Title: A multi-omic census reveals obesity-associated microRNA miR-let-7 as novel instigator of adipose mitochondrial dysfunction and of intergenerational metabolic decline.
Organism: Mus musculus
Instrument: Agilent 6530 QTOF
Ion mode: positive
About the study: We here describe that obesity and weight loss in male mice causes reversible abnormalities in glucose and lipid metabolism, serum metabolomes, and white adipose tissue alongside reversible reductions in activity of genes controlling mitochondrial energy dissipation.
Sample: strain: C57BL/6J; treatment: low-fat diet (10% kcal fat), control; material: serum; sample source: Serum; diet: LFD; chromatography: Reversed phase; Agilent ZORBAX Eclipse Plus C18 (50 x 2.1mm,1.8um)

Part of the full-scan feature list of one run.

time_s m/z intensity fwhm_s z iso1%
270 757.681 9.8e2 3 - -
270 275.110 8.7e2 2 - -
270 109.078 7.1e2 9 - -
270 757.388 1.6e3 4 - -
270 81.938 1.3e3 9 - -
270 503.304 1.2e3 2 - -
270 77.040 1.1e3 2 - -
270 258.170 8.7e2 3 - -
271 140.068 3.1e3 12 - -
271 316.214 1.7e3 2 - -
271 139.963 7.3e2 9 - -
271 461.271 7.2e2 2 - -
271 329.152 7.1e2 2 - -
271 460.274 3.5e3 2 - -
271 254.137 1.8e3 2 - -
271 273.132 1.4e3 2 - -
271 231.108 9.2e2 2 - -
271 217.109 8.3e2 2 - -
271 110.012 1.2e3 16 - -
271 350.207 9.2e2 2 - -
271 172.957 9.2e2 9 - -
272 298.163 4.0e3 2 - -
272 358.243 3.4e3 2 - -
272 60.046 1.1e3 36 - -
272 363.195 7.5e2 3 - -
272 432.732 2.6e3 3 2 61
272 474.253 2.1e3 2 - -
272 276.178 1.8e3 2 - -
272 299.162 8.1e2 2 - -
272 435.209 1.7e3 3 - -
272 136.050 1.6e3 10 - -
272 116.976 1.2e3 6 - -
272 195.991 8.6e2 3 - -
273 232.095 1.2e3 1 - -
273 169.122 8.7e2 4 - -
273 539.268 4.1e3 2 1 27
273 444.245 4.1e3 2 - -
273 449.198 2.0e3 2 - -
273 584.276 1.6e3 2 - -
273 199.093 1.2e3 6 - -
273 585.280 1.0e3 4 - -
273 212.119 8.0e2 2 - -
274 977.994 3.1e3 2 - -
274 982.991 2.0e3 3 2 65
274 982.741 1.8e3 3 2 101
274 101.078 1.6e3 16 - -
274 982.488 9.5e2 1 - -
274 990.977 9.0e2 2 2 76
274 547.327 8.4e2 3 - -
274 216.138 3.0e3 2 - -
274 976.995 2.4e3 3 - -
274 344.210 1.9e3 2 - -
274 144.036 8.1e2 2 - -
274 453.344 7.3e2 2 - -
274 990.719 6.9e2 3 2 85
274 905.430 3.8e3 3 - -
274 134.028 2.0e3 2 - -
274 454.747 1.5e3 3 - -
274 304.083 1.5e3 3 - -
274 754.193 1.3e3 4 1 73
274 457.218 7.7e2 2 - -
275 188.128 3.5e3 2 - -
275 754.852 2.6e3 3 - -
275 905.629 2.3e3 3 - -
275 504.300 1.8e3 2 - -
275 647.022 8.0e2 2 - -
275 905.229 3.5e3 3 - -
275 754.359 2.8e3 3 3 140
275 905.025 2.8e3 3 1 37
275 904.839 1.3e3 3 - -
276 368.168 9.9e2 1 - -
276 232.190 9.7e2 2 - -
276 298.157 8.5e2 4 - -
276 578.338 3.9e3 2 1 30
276 346.188 2.1e3 3 - -
276 583.294 1.9e3 2 - -
276 357.152 1.6e3 2 - -
276 830.430 1.2e3 2 - -
276 175.035 1.2e3 2 - -
276 267.045 1.2e3 3 - -
276 518.275 9.3e2 2 - -
276 347.178 7.8e2 4 - -
276 289.163 4.3e3 2 - -
276 613.340 2.7e3 2 - -
276 267.179 2.6e3 2 - -
276 267.040 1.4e3 4 - -
277 116.070 3.1e3 4 - -
277 204.124 3.0e3 2 - -
277 301.020 2.4e3 2 - -
277 158.964 1.2e3 3 - -
277 179.512 1.1e3 3 - -
277 305.038 9.1e2 1 - -
277 476.762 8.2e2 2 - -
277 307.097 7.1e2 7 - -
277 171.526 7.1e2 2 - -
277 165.091 2.6e3 3 - -
277 316.988 2.3e3 2 - -
277 488.269 2.0e3 2 - -
277 167.106 1.8e3 1 - -
277 77.039 1.5e3 2 - -
